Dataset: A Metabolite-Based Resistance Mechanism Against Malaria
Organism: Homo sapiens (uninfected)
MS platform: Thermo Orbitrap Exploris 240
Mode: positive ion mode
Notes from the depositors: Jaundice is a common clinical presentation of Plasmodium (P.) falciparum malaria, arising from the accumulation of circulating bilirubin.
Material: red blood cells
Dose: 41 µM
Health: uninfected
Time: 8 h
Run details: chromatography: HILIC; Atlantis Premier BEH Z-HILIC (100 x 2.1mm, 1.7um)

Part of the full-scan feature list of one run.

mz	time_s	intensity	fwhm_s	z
757.6494	967	6.9e4	9	-
889.5263	967	6.1e4	8	-
838.8324	967	5.6e4	8	-
796.6300	967	5.0e4	10	-
721.1438	968	1.3e5	8	-
844.4967	968	1.1e5	42	-
758.5502	968	6.1e4	8	-
760.5483	968	5.9e4	9	-
843.1651	968	5.7e4	12	-
888.9977	968	5.0e4	9	-
859.5646	968	4.9e4	12	-
799.3166	969	5.3e5	61	-
892.8798	969	7.5e4	31	-
892.8205	969	6.7e4	6	-
837.3836	969	4.1e4	7	-
757.3511	970	3.5e5	8	-
802.1552	970	1.2e5	6	-
798.6842	970	9.4e4	6	-
757.0016	970	6.7e4	8	-
839.7757	970	5.8e4	8	-
888.5879	970	5.4e4	5	-
795.2095	970	5.4e4	11	-
850.2770	970	5.3e4	19	-
896.5983	970	5.0e4	6	-
840.9991	971	2.3e5	32	-
796.7888	971	1.7e5	20	-
850.3898	971	1.0e5	23	-
840.6093	971	1.0e5	16	-
799.9963	971	9.6e4	31	-
844.9979	971	7.5e4	19	-
832.6283	971	5.8e4	9	-
893.7039	971	5.7e4	6	-
890.0557	971	5.1e4	8	-
837.3301	971	4.7e4	6	-
759.2006	972	1.7e5	23	-
889.9998	972	9.6e4	6	-
849.8831	972	4.7e4	9	-
184.9851	973	5.2e5	254	-
843.4996	973	3.4e5	33	-
723.4782	973	1.2e5	6	-
723.5257	973	7.6e4	10	-
846.5516	973	7.5e4	8	-
839.3312	973	6.4e4	14	-
858.0692	973	5.4e4	5	-
114.0546	973	4.6e4	13	-
843.4443	974	3.0e5	7	-
843.2758	974	9.8e4	28	-
844.7195	974	9.6e4	15	1
846.9958	974	9.6e4	21	-
894.1711	974	8.7e4	10	-
850.4474	974	8.1e4	4	-
802.1027	974	6.9e4	14	-
845.9966	974	5.9e4	14	-
801.2599	974	5.8e4	6	-
850.1664	974	5.3e4	5	-
893.8176	974	5.0e4	8	-
186.2212	974	4.5e4	25	-
843.5554	975	3.8e5	49	-
841.6117	975	2.8e5	13	1
841.8338	975	1.1e5	29	-
841.8885	975	8.7e4	14	-
797.4744	975	7.4e4	12	-
889.9395	975	7.1e4	19	-
799.8392	975	6.8e4	9	-
889.7034	975	6.2e4	5	-
840.6662	975	6.1e4	8	-
801.4720	975	5.2e4	11	-
863.1585	975	5.1e4	6	-
893.7612	976	9.0e4	17	-
838.6633	976	8.7e4	10	-
840.2740	976	5.7e4	6	-
799.5270	976	3.4e5	27	-
893.1171	976	2.1e5	11	-
799.6859	976	1.6e5	6	-
846.8304	976	1.4e5	6	-
832.4850	976	1.0e5	18	-
894.3491	976	9.8e4	8	-
893.7045	976	8.7e4	9	-
838.9411	976	7.3e4	9	2
757.6004	976	7.0e4	7	-
845.4396	976	7.0e4	6	-
847.6609	976	6.9e4	7	-
842.2772	976	6.8e4	5	-
832.0560	976	6.7e4	6	-
891.6449	976	6.7e4	26	-
894.4668	976	6.4e4	12	-
210.1094	976	5.2e4	26	-
158.9609	976	4.5e4	11	-
796.9475	977	4.2e5	48	-
759.4511	977	3.6e5	31	-
893.0578	977	1.9e5	18	-
757.5513	977	1.1e5	16	-
723.0963	977	1.1e5	10	-
794.8938	977	1.1e5	7	-
759.1006	977	9.0e4	12	-
851.5554	977	8.0e4	7	-
714.4741	977	7.4e4	17	-
762.2485	977	5.8e4	8	-
839.6069	977	5.8e4	6	-
424.3625	977	4.2e4	24	-
796.8420	978	3.3e5	5	-
723.2392	978	1.9e5	17	-
893.9946	978	9.1e4	28	-
893.6461	978	8.2e4	23	-
892.2921	978	7.2e4	17	-
838.8875	978	6.6e4	11	-
797.6318	978	6.0e4	13	-
210.1960	978	4.4e4	6	-
875.4518	978	4.2e4	9	-
841.1105	979	4.7e5	47	-
194.1170	979	3.0e5	5	-
757.1008	979	1.9e5	5	-
796.7364	979	1.1e5	13	-
758.4497	979	9.5e4	8	-
841.9439	979	9.2e4	11	-
762.0970	979	7.7e4	8	-
797.5265	979	7.4e4	27	-
801.8386	979	7.3e4	14	-
801.5244	979	6.5e4	7	-
832.5564	979	6.4e4	24	-
795.4225	979	6.2e4	5	-
848.8878	979	5.9e4	10	3
84.0441	979	4.6e4	16	-
799.6330	980	1.7e5	4	-
891.9984	980	1.3e5	9	-
891.3525	980	9.8e4	6	-
800.4724	980	9.2e4	11	-
842.0546	980	8.6e4	12	-
891.5872	980	8.0e4	6	-
802.4181	980	8.0e4	25	-
798.8937	980	8.0e4	21	-
895.6422	980	6.0e4	4	-
757.5011	981	1.8e5	11	-
892.9983	981	1.8e5	12	-
759.7024	981	1.7e5	4	-
841.7217	981	1.3e5	25	-
843.1636	981	1.2e5	4	-
801.3661	981	7.4e4	11	-
799.2640	982	4.2e5	52	-
843.8340	982	4.1e5	11	-
796.4733	982	1.4e5	6	-
796.1575	982	1.2e5	9	-
840.5532	982	1.2e5	15	-
799.9456	982	1.1e5	30	-
800.3144	982	8.3e4	16	-
845.6628	982	7.8e4	25	-
846.2650	982	7.0e4	13	2
756.5991	982	6.6e4	14	-
848.9946	982	5.8e4	10	-
799.4219	983	5.4e5	26	-
799.5800	983	2.6e5	18	1
721.3345	983	2.0e5	6	-
144.9565	983	1.5e5	118	-
889.8209	983	1.1e5	7	-
800.0500	983	8.3e4	11	-
802.2070	983	7.6e4	15	-
721.3818	983	7.4e4	5	-
887.9950	983	6.8e4	16	-
759.8990	983	6.6e4	16	-
186.9862	983	5.5e4	48	-
784.7825	983	5.3e4	14	-
143.9965	983	4.9e4	34	-
762.6957	983	4.8e4	6	-
250.1771	983	4.7e4	21	-
843.7784	984	4.2e5	6	-
843.8891	984	2.9e5	15	-
845.2220	984	1.2e5	6	-
799.7888	984	1.1e5	21	-
888.1721	984	9.2e4	19	-
794.7350	984	8.0e4	7	-
840.8872	984	7.2e4	10	-
895.5251	984	6.9e4	10	-
838.4961	984	6.6e4	10	3
849.0542	984	6.4e4	10	-
863.0594	984	6.1e4	7	-
112.0947	984	4.6e4	19	-
118.1223	984	4.3e4	13	-
757.3007	985	3.0e5	26	-
714.7249	985	1.7e5	5	-
723.1444	985	1.3e5	29	-
891.2341	985	1.3e5	9	-
842.1090	985	1.2e5	18	-
758.6996	985	1.2e5	6	-
757.6020	985	1.1e5	5	-
840.4421	985	1.1e5	16	-
838.9964	985	7.2e4	9	-
757.4500	986	2.2e5	4	-
757.5512	986	1.2e5	5	1
758.7505	986	1.2e5	9	-
893.8193	986	9.1e4	11	-
800.2610	986	8.5e4	28	-
840.2755	986	7.2e4	8	-
896.0580	986	7.0e4	6	-
839.6659	986	6.5e4	5	-
168.1226	986	4.3e4	32	-
759.5011	987	3.1e5	33	-
843.3321	987	2.2e5	8	1
723.4307	987	1.4e5	3	-
843.0550	987	1.3e5	14	-
798.6315	987	1.1e5	17	-
